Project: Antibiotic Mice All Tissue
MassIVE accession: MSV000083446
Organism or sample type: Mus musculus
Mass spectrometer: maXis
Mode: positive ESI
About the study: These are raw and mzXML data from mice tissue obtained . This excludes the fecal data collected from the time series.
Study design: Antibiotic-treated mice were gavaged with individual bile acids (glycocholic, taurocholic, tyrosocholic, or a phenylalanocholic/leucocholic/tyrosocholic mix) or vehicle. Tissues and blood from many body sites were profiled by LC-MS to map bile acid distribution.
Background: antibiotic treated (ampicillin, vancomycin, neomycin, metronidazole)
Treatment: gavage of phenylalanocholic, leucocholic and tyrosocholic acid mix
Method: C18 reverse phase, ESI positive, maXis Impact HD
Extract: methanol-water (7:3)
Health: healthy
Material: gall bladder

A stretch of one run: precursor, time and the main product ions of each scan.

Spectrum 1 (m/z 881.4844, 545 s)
184.0723 ... 112; 268.0076 ... 73; 270.0112 ... 78; 283.0237 ... 112; 283.9994 ... 123; 286.0011 ... 104; 303.9919 ... 105; 305.9825 ... 999; 306.9831 ... 150; 881.4937 ... 168

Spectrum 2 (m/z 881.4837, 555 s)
184.0695 ... 101; 268.0044 ... 77; 283.0183 ... 50; 284.0012 ... 161; 303.9841 ... 62; 305.9809 ... 999; 306.9898 ... 138; 307.9925 ... 84; 577.4954 ... 72; 881.4775 ... 79

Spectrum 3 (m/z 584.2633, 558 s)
211.0886 ... 26; 227.1164 ... 38; 269.1108 ... 23; 271.1085 ... 31; 286.1297 ... 152; 298.1208 ... 25; 299.1389 ... 999; 300.1442 ... 186; 584.2650 ... 26

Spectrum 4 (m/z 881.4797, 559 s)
219.0772 ... 70; 268.0090 ... 102; 283.0100 ... 92; 284.0023 ... 260; 305.9820 ... 999; 306.9851 ... 327; 307.9873 ... 83; 575.5200 ... 75; 819.3818 ... 72; 881.4841 ... 220

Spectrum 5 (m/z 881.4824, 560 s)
184.0730 ... 186; 265.9985 ... 70; 267.0085 ... 64; 268.0038 ... 102; 283.0154 ... 96; 289.9914 ... 121; 305.9809 ... 999; 306.9842 ... 123; 307.9806 ... 70; 881.4932 ... 199

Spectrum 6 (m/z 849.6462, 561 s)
185.0773 ... 33; 268.0002 ... 35; 423.3091 ... 356; 424.3113 ... 91; 449.2174 ... 25; 449.3257 ... 999; 450.2755 ... 27; 450.3276 ... 404; 451.3346 ... 61; 502.3329 ... 25

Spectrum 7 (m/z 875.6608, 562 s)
184.0705 ... 26; 268.0064 ... 108; 284.0002 ... 178; 284.9940 ... 55; 305.9851 ... 28; 322.0136 ... 28; 449.3253 ... 999; 450.3286 ... 308; 451.3271 ... 35; 575.5067 ... 38

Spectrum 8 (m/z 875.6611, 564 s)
268.0045 ... 101; 269.0076 ... 27; 283.9997 ... 182; 284.9985 ... 42; 322.0136 ... 27; 449.3243 ... 999; 450.3274 ... 300; 451.3298 ... 57; 575.5165 ... 22; 576.5129 ... 23

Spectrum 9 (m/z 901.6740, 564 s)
184.0750 ... 204; 268.0037 ... 185; 269.0006 ... 95; 284.0012 ... 245; 324.9959 ... 184; 449.3256 ... 345; 450.3299 ... 112; 475.3382 ... 999; 476.3416 ... 239; 627.5201 ... 114

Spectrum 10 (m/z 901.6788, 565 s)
184.0733 ... 144; 268.0031 ... 353; 281.0157 ... 80; 283.9968 ... 307; 322.0162 ... 98; 325.0022 ... 160; 449.3194 ... 238; 450.3273 ... 113; 475.3394 ... 999; 476.3462 ... 236

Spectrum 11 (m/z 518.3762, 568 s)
249.0662 ... 222; 305.1360 ... 425; 306.1333 ... 85; 361.1952 ... 999; 362.1958 ... 228; 417.2541 ... 462; 418.2605 ... 74; 419.2585 ... 51; 473.3181 ... 104; 474.3413 ... 44

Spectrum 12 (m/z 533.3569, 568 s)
249.0629 ... 58; 305.1284 ... 311; 306.1313 ... 118; 361.1905 ... 999; 362.1980 ... 347; 363.1995 ... 42; 417.2549 ... 310; 418.2564 ... 83; 473.3210 ... 63; 495.3023 ... 44

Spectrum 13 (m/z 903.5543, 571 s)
184.0728 ... 167; 268.0033 ... 541; 269.0060 ... 175; 283.9996 ... 999; 284.9965 ... 184; 285.9957 ... 115; 305.9803 ... 274; 322.0136 ... 223; 324.9949 ... 139; 627.5401 ... 174

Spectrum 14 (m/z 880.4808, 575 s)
268.0033 ... 195; 269.0042 ... 95; 281.9850 ... 75; 283.9989 ... 298; 285.0007 ... 125; 303.9830 ... 80; 305.9792 ... 999; 306.9809 ... 198; 322.0103 ... 71; 880.4758 ... 282

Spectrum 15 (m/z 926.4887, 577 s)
184.0749 ... 999; 268.0084 ... 94; 283.9946 ... 92; 284.9947 ... 97; 324.9973 ... 102; 590.2971 ... 109; 661.4608 ... 64; 758.5728 ... 176; 759.5805 ... 112; 780.5462 ... 85

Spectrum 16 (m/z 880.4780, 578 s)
86.0966 ... 68; 184.0696 ... 82; 268.0036 ... 276; 269.0128 ... 61; 284.0018 ... 405; 284.9939 ... 84; 305.9810 ... 999; 306.9762 ... 91; 322.0122 ... 65; 880.4715 ... 221

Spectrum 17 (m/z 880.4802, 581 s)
268.0070 ... 199; 270.0054 ... 88; 283.9975 ... 582; 284.9957 ... 114; 286.0033 ... 153; 303.9841 ... 95; 305.9820 ... 999; 306.9819 ... 156; 575.5032 ... 95; 880.4748 ... 117

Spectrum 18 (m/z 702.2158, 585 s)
149.0444 ... 256; 167.0557 ... 277; 223.0639 ... 901; 285.0089 ... 231; 299.0626 ... 677; 355.0709 ... 999; 356.0701 ... 578; 357.0779 ... 279; 359.0286 ... 972; 371.1037 ... 280

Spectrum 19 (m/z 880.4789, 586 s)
268.0029 ... 150; 283.9948 ... 257; 284.9936 ... 87; 286.0000 ... 99; 305.9811 ... 999; 306.9813 ... 265; 323.0178 ... 120; 324.0123 ... 76; 577.5085 ... 85; 880.4891 ... 182

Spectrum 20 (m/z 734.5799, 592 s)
184.0739 ... 588; 264.2690 ... 279; 265.2520 ... 200; 272.2559 ... 183; 282.2798 ... 999; 300.2902 ... 391; 536.5009 ... 182; 554.5154 ... 788; 555.5212 ... 304; 572.5300 ... 250

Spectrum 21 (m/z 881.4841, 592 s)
264.2664 ... 115; 265.2554 ... 72; 268.0056 ... 106; 284.0002 ... 194; 284.9991 ... 100; 305.9819 ... 999; 306.9846 ... 193; 578.5305 ... 84; 601.5327 ... 71; 881.4971 ... 137

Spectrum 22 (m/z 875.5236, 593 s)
184.0737 ... 189; 268.0062 ... 653; 269.0052 ... 126; 281.9862 ... 90; 283.9993 ... 999; 285.9975 ... 113; 322.0169 ... 275; 575.5065 ... 178; 576.5025 ... 135; 577.5111 ... 162

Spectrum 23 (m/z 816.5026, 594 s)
119.0825 ... 58; 124.9962 ... 90; 133.1012 ... 44; 184.0728 ... 999; 185.0743 ... 102; 341.3099 ... 142; 480.2823 ... 48; 627.5348 ... 113; 628.5492 ... 89; 730.5108 ... 47

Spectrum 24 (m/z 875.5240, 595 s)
184.0715 ... 213; 268.0055 ... 529; 269.0092 ... 90; 283.9998 ... 999; 284.9955 ... 260; 305.9771 ... 165; 322.0219 ... 271; 575.5028 ... 285; 576.5060 ... 135; 577.5168 ... 107

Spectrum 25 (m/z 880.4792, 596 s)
268.0042 ... 221; 283.9977 ... 395; 284.9939 ... 146; 305.9828 ... 999; 306.9847 ... 101; 322.0240 ... 74; 323.0072 ... 81; 576.5182 ... 108; 577.5339 ... 171; 880.4788 ... 210

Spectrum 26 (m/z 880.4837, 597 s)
104.1079 ... 152; 268.0017 ... 119; 281.9754 ... 52; 283.9977 ... 295; 305.9793 ... 999; 306.9811 ... 144; 324.0361 ... 48; 576.5017 ... 65; 577.5246 ... 94; 880.4780 ... 112

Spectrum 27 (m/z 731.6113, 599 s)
184.0744 ... 999; 185.0726 ... 131; 254.8062 ... 68; 518.4913 ... 103; 523.2678 ... 51; 554.5309 ... 55; 555.5194 ... 67

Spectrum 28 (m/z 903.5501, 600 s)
104.1090 ... 154; 266.9990 ... 135; 268.0031 ... 783; 283.9987 ... 999; 285.0061 ... 199; 285.9967 ... 137; 305.9780 ... 449; 324.0367 ... 131; 575.5068 ... 180; 601.5291 ... 127

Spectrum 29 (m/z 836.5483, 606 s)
106.0551 ... 66; 147.1152 ... 64; 176.0853 ... 64; 183.1241 ... 54; 184.0730 ... 999; 207.9985 ... 176; 385.2696 ... 76; 651.5405 ... 251; 652.5201 ... 87; 653.5573 ... 87

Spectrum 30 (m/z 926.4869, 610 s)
184.0750 ... 999; 185.0816 ... 122; 206.1061 ... 67; 268.0022 ... 120; 282.0064 ... 65; 283.9983 ... 178; 305.9810 ... 99; 758.5599 ... 108; 758.5933 ... 99; 759.5676 ... 99
